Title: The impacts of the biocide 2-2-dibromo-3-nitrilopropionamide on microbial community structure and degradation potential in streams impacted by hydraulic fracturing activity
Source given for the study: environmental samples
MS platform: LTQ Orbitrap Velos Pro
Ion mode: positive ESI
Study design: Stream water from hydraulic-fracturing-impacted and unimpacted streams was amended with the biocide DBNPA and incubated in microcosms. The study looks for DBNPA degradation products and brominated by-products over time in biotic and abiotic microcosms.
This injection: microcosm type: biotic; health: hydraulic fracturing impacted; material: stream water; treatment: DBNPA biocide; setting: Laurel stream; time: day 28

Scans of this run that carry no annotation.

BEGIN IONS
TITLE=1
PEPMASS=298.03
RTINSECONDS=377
70.0924 6
100.0605 5
122.0087 5
140.0705 12
144.0387 5
217.9801 10
218.9892 100
219.9928 7
253.1283 6
253.1642 12
279.8969 45
280.8734 21
287.8198 5
294.3365 5
END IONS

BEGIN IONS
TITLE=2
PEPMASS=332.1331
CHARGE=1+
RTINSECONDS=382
103.9030 5
167.0238 4
186.9361 6
207.9033 6
252.3140 5
287.0810 100
290.2479 73
314.9975 51
END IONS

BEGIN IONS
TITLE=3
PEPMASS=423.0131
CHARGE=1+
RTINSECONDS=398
122.8303 6
127.8701 6
147.9052 6
153.8850 5
171.0490 45
173.0471 18
177.1080 6
279.7423 6
308.7438 6
324.8802 16
350.2663 5
350.8263 6
357.7403 5
404.8465 100
END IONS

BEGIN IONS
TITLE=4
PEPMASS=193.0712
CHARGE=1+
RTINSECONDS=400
133.0399 2
150.0300 3
150.0664 33
165.0773 14
166.0612 17
176.0456 100
END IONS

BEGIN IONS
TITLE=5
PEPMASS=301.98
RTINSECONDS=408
140.0704 11
141.0362 6
162.1990 7
174.0192 9
188.8656 7
203.9510 8
219.9794 8
220.9869 95
230.0238 13
232.0396 24
247.0499 14
275.0453 100
277.2350 7
283.8922 33
END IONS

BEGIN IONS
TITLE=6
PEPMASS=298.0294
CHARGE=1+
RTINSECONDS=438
88.0937 5
140.0705 8
168.9166 5
195.0796 6
215.0434 5
217.9799 9
218.9890 100
219.9928 7
238.7519 6
248.8609 5
253.1646 16
279.8963 38
END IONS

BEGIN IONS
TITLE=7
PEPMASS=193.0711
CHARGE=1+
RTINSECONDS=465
150.0300 2
150.0663 25
165.0772 10
166.0611 45
176.0455 100
END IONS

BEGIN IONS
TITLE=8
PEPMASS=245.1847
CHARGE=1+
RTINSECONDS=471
100.1120 17
117.1386 7
209.1649 100
210.1489 5
227.1755 57
228.1592 2
END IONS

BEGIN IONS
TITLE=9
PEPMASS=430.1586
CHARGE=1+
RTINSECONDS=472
108.0786 6
119.8997 6
136.8591 5
208.9536 6
270.3408 6
274.1944 6
280.2865 6
318.9226 11
320.9195 28
342.0182 6
351.0350 6
385.1030 100
413.0751 12
422.3892 6
END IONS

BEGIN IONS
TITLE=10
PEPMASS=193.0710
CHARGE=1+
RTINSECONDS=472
150.0662 6
151.0639 3
151.0695 18
166.0611 9
166.0805 9
167.0644 42
176.0455 15
177.0487 100
END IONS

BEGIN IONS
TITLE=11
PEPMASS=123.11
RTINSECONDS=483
53.0257 2
58.0646 13
85.8864 2
101.1153 5
103.1311 4
104.9934 15
119.9431 3
119.9510 15
119.9957 3
120.0237 100
END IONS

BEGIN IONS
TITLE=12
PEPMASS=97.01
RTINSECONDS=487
60.9865 3
78.9970 100
97.0076 12
END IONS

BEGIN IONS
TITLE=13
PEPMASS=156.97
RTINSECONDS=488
113.9637 19
113.9970 2
119.9510 3
120.0237 63
123.0024 3
129.0239 2
130.0080 5
138.0342 19
138.9638 100
148.0187 2
END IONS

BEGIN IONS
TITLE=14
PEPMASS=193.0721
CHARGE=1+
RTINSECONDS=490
120.0237 6
126.0243 2
127.0084 4
133.0397 2
145.0190 2
150.0301 2
150.0663 29
152.0036 7
165.0772 12
166.0612 39
170.0142 5
176.0455 100
END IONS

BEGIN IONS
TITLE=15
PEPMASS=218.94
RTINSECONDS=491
120.0237 12
138.0343 4
200.9321 54
201.0084 2
202.0166 3
218.9427 100
END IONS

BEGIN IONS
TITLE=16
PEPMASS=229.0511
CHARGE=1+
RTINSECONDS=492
120.0237 85
138.0343 18
184.9368 10
184.9791 100
185.0269 17
186.0107 29
200.9321 31
202.9477 20
202.9897 35
210.9163 11
210.9456 14
211.0417 63
218.9427 57
229.0525 82
END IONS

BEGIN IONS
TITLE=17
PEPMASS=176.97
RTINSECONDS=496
58.0647 8
120.0237 100
132.9660 4
133.0078 8
133.0398 4
138.0342 10
148.0506 11
149.0139 7
149.0390 12
150.9765 4
153.9469 7
158.9736 4
159.0344 4
161.0138 5
END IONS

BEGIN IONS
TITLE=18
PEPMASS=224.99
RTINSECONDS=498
120.0237 23
138.0343 2
206.9748 100
END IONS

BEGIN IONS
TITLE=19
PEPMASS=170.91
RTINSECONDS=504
58.0645 4
104.9934 5
120.0237 100
127.0085 8
129.9589 5
129.9890 4
130.0081 6
138.0341 8
143.1182 5
143.9743 3
145.0187 3
148.0187 5
152.8633 12
152.9036 17
END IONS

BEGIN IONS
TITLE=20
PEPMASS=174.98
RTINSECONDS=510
115.9432 6
118.0080 8
120.0237 100
130.9665 10
136.0187 4
138.0342 10
147.0145 16
156.1385 16
156.9619 8
157.0077 5
157.0189 9
157.9830 21
165.0250 8
173.0137 4
END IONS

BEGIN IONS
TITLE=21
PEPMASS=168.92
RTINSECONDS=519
102.9970 4
120.0237 100
123.9482 11
127.0083 14
127.9923 5
138.0343 8
139.9429 5
140.9529 12
141.0658 3
142.0081 4
145.0191 7
150.9145 4
150.9268 3
158.9636 11
END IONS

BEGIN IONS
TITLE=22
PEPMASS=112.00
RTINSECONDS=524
62.0081 26
74.1059 28
77.9987 100
82.0169 24
82.9965 44
87.0039 43
90.8757 23
90.9967 27
90.9983 32
95.1110 23
97.9323 33
100.0008 37
100.0037 90
109.0090 29
END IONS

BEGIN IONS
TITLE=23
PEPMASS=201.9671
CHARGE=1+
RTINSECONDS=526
108.0444 27
119.9509 4
120.0237 100
129.9823 6
138.0343 6
155.0034 12
155.9620 4
157.9772 4
158.0393 4
173.0138 13
175.9877 3
184.0299 9
192.9222 62
201.9651 4
END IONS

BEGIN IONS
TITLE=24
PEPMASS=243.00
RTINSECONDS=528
120.0237 100
138.0343 8
160.9896 7
163.9947 7
196.9298 16
196.9536 11
215.9828 9
224.8330 8
224.9129 6
224.9274 50
225.0199 13
225.0560 9
225.0816 6
240.8862 7
END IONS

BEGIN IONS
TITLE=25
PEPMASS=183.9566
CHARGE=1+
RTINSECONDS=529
96.9610 31
105.0335 21
111.9719 7
112.9559 5
116.9509 5
117.9587 16
120.0237 22
124.9672 5
128.9508 5
139.9668 100
157.9774 13
165.9016 9
165.9322 11
167.9379 41
END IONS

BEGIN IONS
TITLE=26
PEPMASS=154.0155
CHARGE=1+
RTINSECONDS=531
111.9993 100
120.0237 20
121.0046 73
130.0099 7
END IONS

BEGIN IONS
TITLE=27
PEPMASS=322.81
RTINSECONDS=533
120.0237 100
138.0342 7
224.9324 13
224.9853 13
249.8732 10
267.8834 7
278.8786 10
282.9225 6
291.9278 12
302.8952 8
304.0243 87
304.7997 89
305.0277 17
322.8104 90
END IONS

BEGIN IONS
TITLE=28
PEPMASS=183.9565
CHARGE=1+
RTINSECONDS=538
120.0237 33
122.9403 4
123.9481 2
139.9668 5
140.9504 6
140.9747 100
150.9464 6
156.0808 3
156.9696 5
158.9635 2
166.9589 6
167.9379 38
END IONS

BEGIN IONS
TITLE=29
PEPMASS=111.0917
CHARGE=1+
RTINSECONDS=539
56.7903 9
61.8687 10
71.6424 9
77.1617 10
89.4990 17
90.4964 54
94.5786 11
97.5050 11
98.1844 13
98.5039 41
99.5016 100
101.5565 100
108.5071 26
108.5542 10
END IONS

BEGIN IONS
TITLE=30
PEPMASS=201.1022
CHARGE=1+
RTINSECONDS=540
94.0651 2
108.0444 100
120.0236 9
184.0758 10
201.1023 3
END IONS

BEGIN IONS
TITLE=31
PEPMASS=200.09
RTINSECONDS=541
64.0510 2
74.8912 2
87.9863 2
93.0575 3
108.0444 25
119.9510 5
120.0237 100
138.0348 5
154.0826 2
156.9592 2
161.0625 2
171.0918 27
172.0996 28
184.0760 4
END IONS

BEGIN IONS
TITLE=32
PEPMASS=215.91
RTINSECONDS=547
120.0236 100
138.0340 12
172.9771 21
187.0867 65
188.0707 27
188.0893 13
194.9196 19
197.9012 33
197.9724 29
198.0090 34
198.0552 18
203.9254 26
212.9301 26
215.9119 22
END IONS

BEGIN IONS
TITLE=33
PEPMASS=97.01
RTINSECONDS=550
60.9865 3
78.9970 100
97.0076 10
END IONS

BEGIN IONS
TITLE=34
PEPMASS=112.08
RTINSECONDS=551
58.0359 36
75.0596 39
77.9987 100
82.9965 61
87.0038 84
90.9983 66
95.0209 41
100.0037 75
END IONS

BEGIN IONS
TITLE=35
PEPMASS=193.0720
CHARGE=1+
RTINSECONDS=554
133.0397 3
150.0301 3
150.0663 34
165.0772 14
166.0611 26
176.0454 100
END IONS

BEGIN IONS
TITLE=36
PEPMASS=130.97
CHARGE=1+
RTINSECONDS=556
89.9398 2
112.9559 100
119.9505 2
120.0237 75
130.9665 63
END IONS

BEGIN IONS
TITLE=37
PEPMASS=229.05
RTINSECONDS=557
108.0444 9
120.0237 100
156.9692 7
184.9167 6
184.9791 46
202.9896 17
210.8760 6
210.9332 14
210.9455 29
211.0292 10
211.0410 23
217.8839 5
219.9223 6
229.0514 23
END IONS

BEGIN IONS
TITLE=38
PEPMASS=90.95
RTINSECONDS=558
53.0268 39
59.0689 43
67.0749 53
72.9371 100
88.0962 50
END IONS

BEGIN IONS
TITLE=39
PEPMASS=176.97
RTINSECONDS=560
120.0237 100
120.0555 5
133.0398 15
138.0344 8
148.0506 12
149.0385 7
153.9470 44
158.9613 17
158.9742 6
159.0804 6
159.1167 5
161.9445 6
162.9523 25
176.9724 12
END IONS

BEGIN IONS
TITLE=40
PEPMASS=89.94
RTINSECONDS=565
56.9723 6
61.0719 7
63.0469 7
68.9934 13
77.9987 100
82.9965 56
87.0040 61
END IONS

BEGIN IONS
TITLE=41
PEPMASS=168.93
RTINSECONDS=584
120.0237 100
123.9481 15
125.9739 5
127.0082 5
139.9430 3
140.9529 21
141.0660 30
141.1387 6
142.0077 7
142.1419 4
150.9080 4
150.9147 5
158.9634 21
160.0188 5
END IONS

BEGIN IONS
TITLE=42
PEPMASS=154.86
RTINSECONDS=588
92.9662 10
109.0649 10
110.9766 8
111.0133 15
111.0439 13
111.9994 17
113.9636 10
120.0237 100
121.0045 13
127.0086 9
127.0755 21
137.0599 18
137.0960 9
137.1324 8
END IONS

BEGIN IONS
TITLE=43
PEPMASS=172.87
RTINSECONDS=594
83.0241 3
89.0231 2
111.0441 19
120.0237 61
131.9505 17
142.9660 3
149.9610 6
151.9537 31
154.8613 100
155.0032 28
155.0703 78
160.9590 31
163.9407 3
169.9643 9
END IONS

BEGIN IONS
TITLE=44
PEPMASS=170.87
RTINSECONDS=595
65.0657 3
86.0722 3
102.9999 3
120.0237 88
129.9585 4
130.9204 3
143.9872 25
147.1508 3
152.8633 100
152.9036 48
153.0239 6
153.1022 5
154.0499 17
161.9978 37
END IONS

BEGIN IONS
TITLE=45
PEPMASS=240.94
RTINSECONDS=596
120.0237 100
134.0026 5
162.9506 5
164.9481 42
171.9218 24
196.9173 13
197.9255 7
213.9844 4
220.9192 77
222.9165 14
222.9295 96
225.0201 20
238.9299 81
240.9400 62
END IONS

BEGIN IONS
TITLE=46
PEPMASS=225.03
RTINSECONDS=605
98.9842 4
105.0334 12
120.0236 23
147.0441 13
181.9196 20
198.0092 2
198.9799 3
199.9298 11
206.9168 100
206.9747 41
207.8986 4
215.8870 3
216.0196 3
END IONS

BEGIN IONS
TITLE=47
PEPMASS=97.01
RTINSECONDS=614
60.9865 2
78.9970 100
97.0076 13
END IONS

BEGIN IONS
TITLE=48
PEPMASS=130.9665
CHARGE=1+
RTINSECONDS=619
89.9394 2
112.9559 100
120.0237 48
130.9665 61
END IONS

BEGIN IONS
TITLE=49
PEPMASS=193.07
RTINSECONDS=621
120.0236 9
150.0301 2
150.0663 25
165.0772 9
166.0611 54
176.0455 100
178.9115 18
187.9167 9
END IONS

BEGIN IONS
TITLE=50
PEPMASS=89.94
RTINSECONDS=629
53.0517 17
68.0002 21
68.9934 26
72.9349 19
77.9987 100
82.9964 34
87.0039 61
END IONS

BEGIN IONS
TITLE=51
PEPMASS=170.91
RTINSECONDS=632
113.9641 5
115.9922 6
120.0236 100
127.0081 7
134.0194 6
143.0194 6
143.9872 46
144.0037 10
152.8633 38
152.9035 81
153.0239 7
154.0498 15
154.1099 7
161.9978 54
END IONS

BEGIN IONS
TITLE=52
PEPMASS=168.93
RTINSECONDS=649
120.0236 100
123.9481 29
125.9738 20
132.0237 21
136.0632 25
140.9528 23
141.0241 17
141.0659 15
142.0079 49
150.9080 8
150.9145 10
151.0752 12
158.9633 27
160.0186 33
END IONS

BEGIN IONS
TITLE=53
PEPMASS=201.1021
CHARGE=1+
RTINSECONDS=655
94.0652 3
108.0444 100
120.0236 38
155.0031 2
159.9453 2
160.0184 4
170.9977 2
173.0139 3
184.0757 7
191.9245 16
END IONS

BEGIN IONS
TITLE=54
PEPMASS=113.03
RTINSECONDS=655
68.9153 22
78.9065 22
80.9715 25
84.9512 24
85.0079 24
87.9633 21
90.9535 24
92.9991 22
95.0491 100
106.0915 22
END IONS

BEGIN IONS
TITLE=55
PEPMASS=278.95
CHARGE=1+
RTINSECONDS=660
120.0236 7
169.9300 10
219.9093 3
235.9406 39
236.9359 16
253.9512 4
261.9198 100
END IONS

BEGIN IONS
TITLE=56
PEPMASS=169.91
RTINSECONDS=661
93.1106 3
109.8730 3
120.0236 100
126.0130 13
127.0393 5
132.0238 4
141.8354 3
142.0080 20
151.8554 10
151.8956 11
151.9191 7
151.9675 4
160.0186 9
169.9062 35
END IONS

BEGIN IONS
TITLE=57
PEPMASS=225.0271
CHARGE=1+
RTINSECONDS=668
98.9842 55
105.0334 57
120.0236 100
127.0503 38
147.0441 73
181.9985 16
184.9645 27
194.9378 14
198.9798 21
206.9168 24
206.9746 95
206.9878 47
208.9763 15
216.0483 22
END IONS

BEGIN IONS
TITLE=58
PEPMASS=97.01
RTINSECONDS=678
78.9970 100
97.0075 11
END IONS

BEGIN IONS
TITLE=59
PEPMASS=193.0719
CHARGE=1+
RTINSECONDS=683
120.0236 12
150.0299 2
150.0663 25
165.0772 12
166.0611 38
170.9142 3
176.0455 100
178.9115 18
187.9167 9
END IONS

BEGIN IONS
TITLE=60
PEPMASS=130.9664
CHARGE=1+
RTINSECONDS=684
89.9396 3
112.9559 100
117.9946 2
120.0236 40
130.9665 56
END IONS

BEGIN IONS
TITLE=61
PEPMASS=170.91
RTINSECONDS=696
120.0236 93
120.8423 6
127.0081 8
134.0194 11
143.9742 6
143.9873 45
144.0040 9
151.8957 6
152.8633 24
152.9035 100
153.0238 11
154.0499 49
161.9977 63
162.0136 11
END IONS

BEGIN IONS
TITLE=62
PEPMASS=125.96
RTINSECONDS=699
89.9397 7
97.0810 4
103.0436 5
110.0202 5
117.9735 5
120.0237 100
END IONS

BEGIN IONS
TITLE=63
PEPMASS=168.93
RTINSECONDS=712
120.0236 100
123.9481 22
125.9737 99
127.0392 8
136.0632 44
139.9534 11
140.9529 18
141.0658 13
142.0078 15
150.9145 10
151.0758 11
151.1116 8
158.9633 18
160.0186 10
END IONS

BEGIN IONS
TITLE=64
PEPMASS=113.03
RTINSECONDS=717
57.0211 21
57.9181 22
61.9523 20
66.9379 19
81.0595 23
82.0786 19
82.9831 19
86.9403 21
95.0492 100
99.9404 22
END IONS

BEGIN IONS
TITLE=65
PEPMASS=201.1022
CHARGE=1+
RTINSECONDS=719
108.0444 100
120.0236 41
145.1004 2
155.0030 3
159.1167 2
159.9450 4
170.9975 3
173.0141 3
178.0296 2
184.0760 8
191.9245 13
END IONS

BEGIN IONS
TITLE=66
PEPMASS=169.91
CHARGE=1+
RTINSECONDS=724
86.0319 5
110.0945 4
111.9842 6
120.0236 100
128.9512 5
129.0034 5
134.0981 4
142.0081 5
151.8556 22
151.8957 31
151.9193 8
151.9669 10
158.9631 5
169.9061 52
END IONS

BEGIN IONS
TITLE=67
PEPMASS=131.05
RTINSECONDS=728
89.9399 4
112.9558 100
120.0236 32
END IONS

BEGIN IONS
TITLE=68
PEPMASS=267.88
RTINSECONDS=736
120.0237 100
187.9336 8
188.9422 20
193.9778 9
221.9729 43
222.0339 12
224.9483 12
225.9440 15
239.9839 18
240.9674 12
248.9853 22
250.8810 11
250.9676 28
264.8693 23
END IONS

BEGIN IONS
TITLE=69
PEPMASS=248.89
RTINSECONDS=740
120.0236 35
169.9303 5
221.9743 20
228.8870 6
229.0051 6
229.8731 34
230.8732 22
230.9745 4
231.8620 100
236.8945 4
237.8922 27
239.9842 8
246.8976 7
248.8932 29
END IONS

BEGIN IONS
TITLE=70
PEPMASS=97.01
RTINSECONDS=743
60.9865 2
78.9970 100
95.0796 3
97.0076 12
END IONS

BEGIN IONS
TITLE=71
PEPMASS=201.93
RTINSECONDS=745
108.0444 12
109.0477 1
120.0236 3
184.0758 1
192.9221 19
201.9274 100
END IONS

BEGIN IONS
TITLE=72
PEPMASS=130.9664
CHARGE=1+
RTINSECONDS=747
89.9397 2
112.9559 100
120.0236 26
130.9665 60
END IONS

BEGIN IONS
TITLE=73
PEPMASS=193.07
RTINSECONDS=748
113.9636 3
120.0236 15
150.0300 2
150.0662 26
165.0771 11
166.0611 38
170.9143 4
174.9114 2
175.9193 2
176.0455 100
178.9115 38
183.9090 4
187.9168 19
END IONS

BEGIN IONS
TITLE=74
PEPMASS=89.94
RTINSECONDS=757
54.9832 13
58.0147 12
60.8950 14
62.0195 12
62.0449 14
68.9458 11
71.9274 13
72.0444 20
77.9986 100
80.1077 12
82.9966 50
83.0346 13
87.0040 79
88.0045 20
END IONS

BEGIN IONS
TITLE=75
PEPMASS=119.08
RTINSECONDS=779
71.0204 8
72.9367 13
74.9527 100
77.9650 7
90.9478 13
91.0542 22
93.9428 9
100.9321 44
105.9347 10
114.9226 8
END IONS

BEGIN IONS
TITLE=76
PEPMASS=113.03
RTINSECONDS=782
57.0212 33
59.0704 25
68.0190 27
72.9370 42
80.9707 25
91.0127 29
95.0490 100
107.1379 26
110.9576 28
END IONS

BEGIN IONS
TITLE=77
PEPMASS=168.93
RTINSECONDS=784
109.0649 6
120.0237 63
123.9482 22
125.9737 100
126.0554 7
127.0390 9
136.0632 34
140.9527 17
141.0659 10
150.9147 14
151.0751 7
151.8956 6
152.0580 6
158.9635 16
END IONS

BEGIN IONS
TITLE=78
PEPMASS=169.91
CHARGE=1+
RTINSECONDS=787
90.0349 7
120.0236 100
128.9512 6
136.0634 9
140.9525 13
142.0078 8
151.8553 47
151.8957 41
151.9070 7
151.9193 15
151.9664 8
155.0293 6
158.9633 10
169.9062 92
END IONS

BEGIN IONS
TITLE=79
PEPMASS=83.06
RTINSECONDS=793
53.0308 27
55.0541 34
56.0495 100
65.8941 35
71.9918 26
78.9007 29
END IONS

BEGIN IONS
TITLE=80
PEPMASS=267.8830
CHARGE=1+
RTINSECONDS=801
120.0236 100
187.9342 10
188.9423 27
221.9731 26
222.0339 17
223.9534 17
224.9481 14
225.9441 17
230.9121 17
235.9288 16
250.8811 7
250.9678 50
251.9667 14
264.8690 14
END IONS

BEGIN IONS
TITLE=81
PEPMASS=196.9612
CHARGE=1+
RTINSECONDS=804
98.9842 42
120.0237 100
138.9639 11
160.9365 16
168.9190 25
169.9060 14
169.9419 34
170.9141 41
170.9328 20
178.9094 26
179.1434 12
180.9099 24
180.9281 16
183.9394 11
END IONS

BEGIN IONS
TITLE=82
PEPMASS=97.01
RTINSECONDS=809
56.8977 3
60.9864 4
72.9345 2
78.9970 100
84.8677 3
93.9229 3
97.0075 11
END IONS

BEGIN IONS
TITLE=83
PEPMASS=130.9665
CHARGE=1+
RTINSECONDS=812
89.9398 3
90.0549 3
98.0475 3
112.9559 100
113.0342 3
119.9512 2
120.0236 33
130.9665 56
END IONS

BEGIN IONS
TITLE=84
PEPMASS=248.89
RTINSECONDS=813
120.0236 18
169.9300 4
205.0062 3
206.9852 2
221.9744 3
229.0048 4
229.8732 39
230.8734 22
231.8620 100
236.8947 5
237.8923 18
245.8998 3
246.8976 5
248.8932 22
END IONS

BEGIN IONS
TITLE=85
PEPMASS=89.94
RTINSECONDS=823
53.0542 12
57.8957 15
62.9716 13
64.0292 13
65.9085 14
72.0443 15
77.9987 100
82.9965 39
86.9743 13
87.0039 59
END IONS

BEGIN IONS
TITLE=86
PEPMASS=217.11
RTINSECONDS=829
83.0855 2
111.0441 5
111.0804 4
120.0236 5
129.0699 6
147.0806 5
155.0703 100
173.0809 45
175.8793 3
199.0965 46
199.1476 2
END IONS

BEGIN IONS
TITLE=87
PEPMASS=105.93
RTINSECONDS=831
72.9759 11
73.9449 25
76.9859 10
78.9072 12
87.9445 100
97.8770 13
END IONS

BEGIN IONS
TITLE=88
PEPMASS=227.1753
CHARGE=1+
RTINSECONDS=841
54.9520 2
67.0421 2
78.9862 2
81.9791 2
99.8982 2
110.0625 2
120.0236 25
123.9452 3
148.8908 2
169.9302 14
199.1234 3
209.9252 8
210.1682 100
213.8058 2
END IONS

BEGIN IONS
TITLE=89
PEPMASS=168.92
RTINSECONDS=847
120.0237 39
123.9483 13
125.9737 100
127.0390 9
136.0632 44
139.9532 8
140.9527 10
141.0659 6
150.9083 5
150.9146 15
151.0755 9
151.1116 6
151.8958 7
158.9634 6
END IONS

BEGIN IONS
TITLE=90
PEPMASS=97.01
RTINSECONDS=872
74.9510 3
78.9970 100
80.9056 2
85.8976 3
88.9722 3
97.0076 11
END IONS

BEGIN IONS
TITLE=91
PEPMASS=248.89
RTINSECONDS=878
105.9348 3
120.0236 19
169.9297 8
205.0056 4
221.9743 3
228.8870 6
229.8730 66
230.8733 38
231.2109 3
231.8620 100
236.8939 6
237.8925 22
246.8978 9
248.8930 44
END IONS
